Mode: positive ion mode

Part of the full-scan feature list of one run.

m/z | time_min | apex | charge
137.987 | 7.38 | 5.1e0 | -
223.987 | 7.38 | 5.1e0 | -
199.982 | 7.38 | 4.3e0 | -
258.891 | 7.41 | 1.3e1 | -
213.897 | 7.41 | 8.1e0 | -
153.987 | 7.41 | 7.4e0 | -
331.109 | 7.42 | 4.1e0 | -
102.503 | 7.42 | 3.0e0 | -
110.019 | 7.42 | 2.6e1 | -
129.960 | 7.42 | 4.1e0 | -
127.040 | 7.45 | 5.1e0 | -
112.963 | 7.46 | 1.4e1 | -
102.014 | 7.46 | 7.1e0 | -
112.520 | 7.46 | 6.9e0 | -
401.171 | 7.47 | 5.1e0 | -
110.518 | 7.47 | 5.1e0 | -
169.981 | 7.48 | 2.0e1 | -
114.974 | 7.48 | 1.1e1 | -
323.085 | 7.48 | 3.0e1 | -
238.068 | 7.48 | 1.7e1 | -
117.965 | 7.48 | 5.1e0 | -
101.507 | 7.48 | 3.0e0 | -
165.129 | 7.50 | 3.0e1 | -
147.118 | 7.50 | 2.3e1 | -
184.987 | 7.50 | 1.5e1 | -
139.988 | 7.53 | 2.0e1 | -
283.074 | 7.53 | 1.1e1 | -
133.107 | 7.53 | 9.1e0 | -
141.001 | 7.53 | 6.1e0 | -
114.970 | 7.54 | 1.0e1 | -
135.118 | 7.54 | 5.2e0 | -
296.239 | 7.55 | 2.8e1 | -
195.591 | 7.55 | 9.1e0 | -
325.103 | 7.55 | 8.1e0 | -
154.994 | 7.56 | 2.6e1 | -
717.407 | 7.56 | 1.6e1 | -
143.961 | 7.56 | 1.5e1 | -
324.096 | 7.56 | 9.1e0 | -
507.364 | 7.56 | 8.1e0 | -
125.970 | 7.56 | 6.1e0 | -
110.521 | 7.56 | 5.1e0 | -
612.291 | 7.57 | 1.6e1 | -
137.989 | 7.57 | 1.1e1 | -
149.136 | 7.58 | 3.5e1 | -
159.115 | 7.59 | 1.4e1 | -
169.979 | 7.60 | 2.2e1 | -
115.963 | 7.60 | 1.6e1 | -
134.102 | 7.60 | 3.0e0 | -
241.885 | 7.61 | 1.6e1 | -
102.092 | 7.61 | 4.9e0 | -
362.291 | 7.62 | 1.4e1 | -
156.977 | 7.62 | 1.0e1 | -
496.213 | 7.62 | 9.1e0 | -
167.150 | 7.63 | 1.3e1 | -
102.015 | 7.64 | 7.5e0 | -
123.085 | 7.64 | 4.1e0 | -
133.102 | 7.64 | 2.0e1 | -
121.104 | 7.64 | 1.4e1 | -
485.244 | 7.65 | 2.8e1 | 1
268.079 | 7.65 | 2.5e1 | -
158.006 | 7.65 | 1.8e1 | -
536.154 | 7.65 | 1.1e1 | -
113.018 | 7.65 | 1.0e1 | -
119.088 | 7.66 | 3.0e1 | -
111.522 | 7.66 | 1.0e1 | -
105.075 | 7.66 | 1.0e1 | -
751.326 | 7.66 | 5.1e0 | -
135.120 | 7.67 | 2.2e1 | -
239.068 | 7.68 | 1.6e1 | -
139.992 | 7.68 | 1.5e1 | -
113.012 | 7.68 | 6.1e0 | -
147.113 | 7.68 | 6.1e0 | -
137.135 | 7.69 | 2.4e1 | -
141.094 | 7.69 | 4.1e0 | -
125.098 | 7.70 | 4.1e0 | -
184.994 | 7.70 | 1.5e1 | -
484.231 | 7.70 | 1.1e1 | -
159.968 | 7.71 | 1.4e1 | -
143.044 | 7.71 | 4.1e0 | -
143.959 | 7.72 | 1.4e1 | -
145.932 | 7.72 | 1.4e1 | -
110.523 | 7.72 | 6.1e0 | -
100.012 | 7.73 | 8.1e0 | -
112.960 | 7.75 | 1.4e1 | -
309.103 | 7.75 | 1.4e1 | -
115.069 | 7.75 | 3.6e0 | -
271.091 | 7.75 | 3.1e1 | -
102.508 | 7.75 | 4.1e0 | -
169.982 | 7.77 | 1.9e1 | -
112.520 | 7.77 | 7.1e0 | -
297.097 | 7.77 | 6.1e0 | -
143.963 | 7.78 | 1.5e1 | -
171.994 | 7.79 | 1.4e1 | -
149.023 | 7.79 | 3.0e0 | -
111.984 | 7.80 | 2.8e1 | -
182.982 | 7.80 | 2.3e1 | -
117.963 | 7.80 | 9.1e0 | -
275.892 | 7.81 | 9.1e0 | -
117.937 | 7.81 | 7.1e0 | -
129.956 | 7.81 | 6.1e0 | -
139.990 | 7.82 | 2.1e1 | -
115.967 | 7.83 | 2.0e1 | -
142.986 | 7.83 | 8.9e0 | -
149.017 | 7.84 | 4.1e0 | -
145.930 | 7.85 | 1.5e1 | -
113.015 | 7.86 | 9.1e0 | -
140.993 | 7.86 | 8.1e0 | -
188.970 | 7.86 | 5.1e0 | -
114.975 | 7.88 | 1.2e1 | -
101.006 | 7.88 | 4.1e0 | -
313.904 | 7.88 | 3.0e0 | -
109.105 | 7.89 | 3.0e0 | -
169.978 | 7.90 | 1.9e1 | -
143.958 | 7.90 | 1.1e1 | -
124.960 | 7.90 | 7.4e0 | -
112.516 | 7.92 | 7.1e0 | -
102.036 | 7.92 | 6.4e0 | -
117.937 | 7.93 | 1.1e1 | -
127.967 | 7.94 | 6.1e0 | -
153.988 | 7.94 | 5.8e0 | -
100.012 | 7.95 | 8.1e0 | -
176.972 | 7.97 | 9.1e0 | -
129.963 | 7.99 | 7.1e0 | -
159.967 | 8.00 | 2.1e1 | -
557.160 | 8.02 | 1.1e1 | -
158.000 | 8.02 | 1.8e1 | -
113.014 | 8.02 | 1.1e1 | -
112.517 | 8.03 | 7.3e0 | -
139.993 | 8.04 | 1.9e1 | -
100.011 | 8.04 | 6.1e0 | -
102.505 | 8.04 | 3.0e0 | -
143.967 | 8.05 | 1.7e1 | -
148.965 | 8.05 | 5.1e0 | -
129.951 | 8.05 | 4.1e0 | -
158.005 | 8.06 | 1.8e1 | -
115.967 | 8.08 | 1.9e1 | -
171.992 | 8.08 | 1.8e1 | -
303.887 | 8.08 | 1.4e1 | -
176.982 | 8.08 | 1.2e1 | -
101.508 | 8.09 | 5.1e0 | -
113.012 | 8.10 | 8.1e0 | -
187.965 | 8.10 | 7.1e0 | -
169.982 | 8.11 | 1.9e1 | -
139.982 | 8.11 | 1.8e1 | -
241.887 | 8.12 | 1.9e1 | -
154.999 | 8.13 | 2.1e1 | -
114.971 | 8.13 | 9.1e0 | -
125.966 | 8.13 | 7.1e0 | -
116.974 | 8.13 | 3.0e0 | -
214.886 | 8.13 | 3.0e0 | -
110.019 | 8.14 | 3.1e1 | -
113.020 | 8.14 | 1.4e1 | -
112.518 | 8.15 | 9.9e0 | -
184.989 | 8.16 | 1.3e1 | -
109.022 | 8.17 | 3.0e0 | -
241.884 | 8.19 | 2.2e1 | -
223.985 | 8.19 | 6.1e0 | -
102.031 | 8.19 | 6.1e0 | -
195.924 | 8.19 | 3.0e0 | -
111.904 | 8.21 | 3.0e0 | -
101.069 | 8.22 | 4.4e0 | -
228.202 | 8.23 | 1.8e1 | -
182.977 | 8.24 | 2.0e1 | -
169.977 | 8.24 | 1.9e1 | -
114.972 | 8.24 | 1.1e1 | -
258.885 | 8.24 | 1.1e1 | -
113.014 | 8.24 | 1.1e1 | -
140.994 | 8.24 | 1.0e1 | -
111.984 | 8.24 | 3.0e1 | -
111.522 | 8.26 | 1.5e1 | -
110.019 | 8.27 | 3.4e1 | -
137.983 | 8.27 | 1.0e1 | -
101.074 | 8.27 | 9.8e0 | -
201.009 | 8.27 | 9.1e0 | -
102.092 | 8.27 | 7.1e0 | -
171.149 | 8.27 | 4.1e0 | -
263.871 | 8.27 | 3.0e0 | -
228.199 | 8.28 | 2.8e1 | -
126.963 | 8.28 | 9.4e0 | -
140.972 | 8.29 | 6.1e0 | -
144.987 | 8.29 | 6.1e0 | -
408.794 | 8.30 | 4.2e0 | -
146.976 | 8.30 | 4.1e0 | -
308.882 | 8.30 | 3.0e0 | -
140.999 | 8.31 | 1.3e1 | -
139.990 | 8.32 | 2.4e1 | -
148.970 | 8.33 | 4.1e0 | -
158.005 | 8.34 | 1.5e1 | -
100.511 | 8.35 | 2.2e1 | -
170.975 | 8.35 | 3.0e0 | -
128.030 | 8.35 | 4.1e0 | -
143.964 | 8.36 | 1.4e1 | -
130.012 | 8.36 | 1.0e1 | -
127.973 | 8.37 | 5.5e0 | -
114.974 | 8.38 | 1.1e1 | -
109.029 | 8.39 | 3.0e0 | -
125.969 | 8.40 | 8.1e0 | -
111.987 | 8.41 | 2.5e1 | -
223.992 | 8.41 | 7.1e0 | -
193.157 | 8.41 | 4.1e0 | -
101.510 | 8.42 | 5.8e0 | -
303.887 | 8.43 | 1.4e1 | -
157.040 | 8.44 | 5.1e0 | -
184.977 | 8.45 | 1.7e1 | -
100.013 | 8.46 | 1.0e1 | -
140.954 | 8.46 | 6.1e0 | -
241.890 | 8.46 | 2.3e1 | -
126.957 | 8.46 | 6.1e0 | -
110.526 | 8.47 | 4.1e0 | -
102.506 | 8.48 | 4.1e0 | -
112.516 | 8.49 | 1.0e1 | -
115.966 | 8.50 | 2.1e1 | -
139.988 | 8.51 | 2.4e1 | -
117.967 | 8.53 | 7.1e0 | -
253.904 | 8.53 | 6.1e0 | -
142.966 | 8.54 | 8.1e0 | -
130.011 | 8.54 | 7.4e0 | -
201.012 | 8.56 | 1.4e1 | -
165.989 | 8.56 | 5.1e0 | -
145.936 | 8.57 | 1.5e1 | -
114.971 | 8.57 | 1.0e1 | -
102.096 | 8.57 | 6.1e0 | -
131.967 | 8.57 | 4.1e0 | -
113.017 | 8.57 | 1.2e1 | -
169.979 | 8.59 | 2.6e1 | -
159.968 | 8.59 | 1.7e1 | -
113.062 | 8.59 | 4.1e0 | -
265.103 | 8.60 | 1.2e1 | -
112.520 | 8.60 | 6.1e0 | -
187.960 | 8.62 | 7.1e0 | -
110.522 | 8.62 | 5.1e0 | -
165.980 | 8.63 | 1.0e1 | -
303.890 | 8.63 | 1.1e1 | -
112.515 | 8.64 | 8.1e0 | -
185.985 | 8.64 | 5.1e0 | -
100.955 | 8.64 | 4.1e0 | -
102.507 | 8.64 | 3.0e0 | -
102.123 | 8.64 | 3.0e0 | -
176.973 | 8.66 | 5.1e0 | -
154.991 | 8.67 | 2.0e1 | -
158.003 | 8.68 | 1.9e1 | -
265.113 | 8.68 | 7.5e0 | -
113.060 | 8.68 | 5.1e0 | -
111.521 | 8.69 | 1.7e1 | -
117.971 | 8.69 | 8.1e0 | -
109.021 | 8.70 | 5.1e0 | -
171.998 | 8.71 | 2.0e1 | -
114.017 | 8.71 | 4.1e0 | -
110.523 | 8.72 | 5.1e0 | -
139.990 | 8.73 | 2.3e1 | -
111.983 | 8.74 | 2.7e1 | -
111.524 | 8.74 | 1.3e1 | -
140.957 | 8.74 | 6.3e0 | -
241.889 | 8.75 | 2.1e1 | -
139.030 | 8.75 | 5.1e0 | -
117.940 | 8.76 | 1.4e1 | -
199.990 | 8.76 | 8.1e0 | -
182.982 | 8.77 | 2.5e1 | -
158.004 | 8.78 | 1.3e1 | -
145.931 | 8.78 | 9.4e0 | -
284.909 | 8.78 | 4.1e0 | -
253.907 | 8.78 | 4.1e0 | -
111.986 | 8.79 | 2.7e1 | -
124.963 | 8.79 | 5.1e0 | -
275.206 | 8.80 | 1.3e1 | -
223.995 | 8.80 | 5.1e0 | -
112.964 | 8.81 | 1.6e1 | -
114.967 | 8.82 | 1.1e1 | -
259.904 | 8.82 | 5.1e0 | -
102.035 | 8.82 | 4.1e0 | -
111.519 | 8.83 | 1.6e1 | -
153.981 | 8.83 | 7.1e0 | -
101.069 | 8.83 | 6.1e0 | -
113.020 | 8.84 | 7.1e0 | -
241.884 | 8.85 | 2.0e1 | -
115.963 | 8.85 | 1.0e1 | -
101.964 | 8.85 | 3.0e0 | -
154.991 | 8.86 | 2.9e1 | -
143.962 | 8.87 | 2.0e1 | -
103.952 | 8.87 | 3.0e0 | -
117.966 | 8.88 | 9.2e0 | -
101.007 | 8.89 | 5.1e0 | -
126.952 | 8.90 | 5.1e0 | -
159.967 | 8.90 | 1.8e1 | -
171.995 | 8.91 | 1.8e1 | -
303.882 | 8.91 | 1.2e1 | -
258.890 | 8.92 | 1.1e1 | -
110.517 | 8.92 | 9.9e0 | -
243.891 | 8.92 | 8.1e0 | -
213.885 | 8.92 | 6.1e0 | -
231.959 | 8.92 | 4.1e0 | -
139.986 | 8.95 | 2.8e1 | -
169.980 | 8.95 | 2.3e1 | -
100.956 | 8.96 | 3.4e0 | -
125.966 | 8.96 | 6.1e0 | -
169.978 | 8.97 | 2.7e1 | -
140.999 | 8.97 | 1.1e1 | -
102.092 | 8.97 | 9.1e0 | -
146.970 | 8.97 | 5.1e0 | -
102.014 | 8.97 | 4.1e0 | -
182.980 | 8.99 | 2.0e1 | -
155.978 | 8.99 | 1.1e1 | -
293.009 | 8.99 | 4.1e0 | -
102.032 | 8.99 | 3.0e0 | -
490.266 | 8.99 | 3.0e0 | -
588.998 | 8.99 | 3.0e0 | -
366.040 | 9.00 | 2.0e1 | -
147.064 | 9.00 | 1.4e1 | -
263.096 | 9.01 | 7.1e0 | -
222.052 | 9.01 | 6.1e0 | -
588.998 | 9.01 | 3.0e0 | -
440.098 | 9.01 | 1.3e1 | -
122.064 | 9.01 | 8.1e0 | -
263.862 | 9.01 | 3.0e0 | -
111.519 | 9.02 | 1.4e1 | -
129.054 | 9.02 | 9.5e0 | -
234.008 | 9.02 | 7.1e0 | -
138.974 | 9.02 | 6.1e0 | -
113.074 | 9.02 | 3.0e0 | -
321.048 | 9.03 | 1.3e1 | -
106.072 | 9.03 | 8.1e0 | -
160.973 | 9.03 | 3.3e0 | -
115.965 | 9.04 | 2.4e1 | -
468.239 | 9.04 | 7.1e0 | -
410.165 | 9.05 | 2.3e1 | -
113.016 | 9.05 | 1.4e1 | -
236.936 | 9.06 | 6.1e0 | -
184.985 | 9.07 | 2.2e1 | -
143.963 | 9.07 | 1.5e1 | -
147.967 | 9.07 | 6.1e0 | -
471.244 | 9.07 | 5.1e0 | -
165.077 | 9.07 | 3.0e0 | -
369.175 | 9.07 | 2.3e1 | -
389.195 | 9.08 | 2.4e1 | -
109.523 | 9.08 | 3.0e0 | -
484.100 | 9.09 | 6.1e0 | -
142.991 | 9.10 | 7.9e0 | -
177.056 | 9.10 | 5.1e0 | -
254.898 | 9.10 | 3.0e0 | -
488.264 | 9.11 | 1.7e1 | -
147.071 | 9.11 | 1.0e1 | -
491.103 | 9.11 | 7.1e0 | -
171.159 | 9.11 | 5.1e0 | -
275.879 | 9.11 | 4.1e0 | -
267.128 | 9.12 | 3.3e1 | -
487.106 | 9.12 | 2.5e1 | -
112.965 | 9.12 | 1.4e1 | -
242.894 | 9.12 | 7.8e0 | -
101.010 | 9.12 | 4.1e0 | -
121.953 | 9.12 | 3.0e0 | -
114.013 | 9.12 | 3.0e0 | -
185.982 | 9.12 | 7.1e0 | -
388.635 | 9.12 | 5.1e0 | -
143.959 | 9.13 | 2.3e1 | -
115.968 | 9.13 | 2.0e1 | -
488.274 | 9.13 | 1.5e1 | -
112.521 | 9.13 | 1.1e1 | -
153.978 | 9.13 | 7.1e0 | -
144.981 | 9.13 | 4.1e0 | -
489.120 | 9.14 | 1.7e1 | -
486.097 | 9.15 | 2.7e1 | -
790.370 | 9.15 | 1.3e1 | -
159.963 | 9.15 | 1.2e1 | -
129.058 | 9.15 | 6.4e0 | -
111.987 | 9.17 | 2.4e1 | -
114.975 | 9.18 | 1.6e1 | -
366.046 | 9.18 | 1.5e1 | -
100.012 | 9.18 | 6.1e0 | -
195.997 | 9.18 | 5.1e0 | -
154.991 | 9.18 | 2.1e1 | -
111.520 | 9.18 | 1.8e1 | -
157.997 | 9.18 | 1.6e1 | -
187.966 | 9.18 | 5.7e0 | -
102.032 | 9.18 | 5.1e0 | -
377.143 | 9.18 | 4.1e0 | -
147.068 | 9.19 | 1.1e1 | -
792.411 | 9.20 | 4.1e0 | -
171.991 | 9.21 | 2.7e1 | -
113.015 | 9.22 | 1.0e1 | -
117.960 | 9.22 | 9.1e0 | -
124.952 | 9.22 | 6.5e0 | -
223.994 | 9.22 | 4.1e0 | -
102.139 | 9.22 | 3.0e0 | -
102.095 | 9.23 | 7.1e0 | -
109.023 | 9.23 | 3.0e0 | -
241.885 | 9.23 | 2.4e1 | -
139.993 | 9.23 | 2.2e1 | -
182.985 | 9.24 | 1.9e1 | -
404.213 | 9.25 | 3.3e1 | -
267.128 | 9.25 | 2.6e1 | -
109.517 | 9.25 | 4.1e0 | -
489.106 | 9.26 | 2.0e1 | -
115.965 | 9.26 | 1.8e1 | -
127.037 | 9.26 | 5.1e0 | -
476.269 | 9.27 | 3.2e0 | -
102.139 | 9.27 | 3.0e0 | -
141.000 | 9.29 | 1.9e1 | -
114.969 | 9.29 | 1.2e1 | -
201.010 | 9.29 | 1.1e1 | -
102.033 | 9.29 | 5.1e0 | -
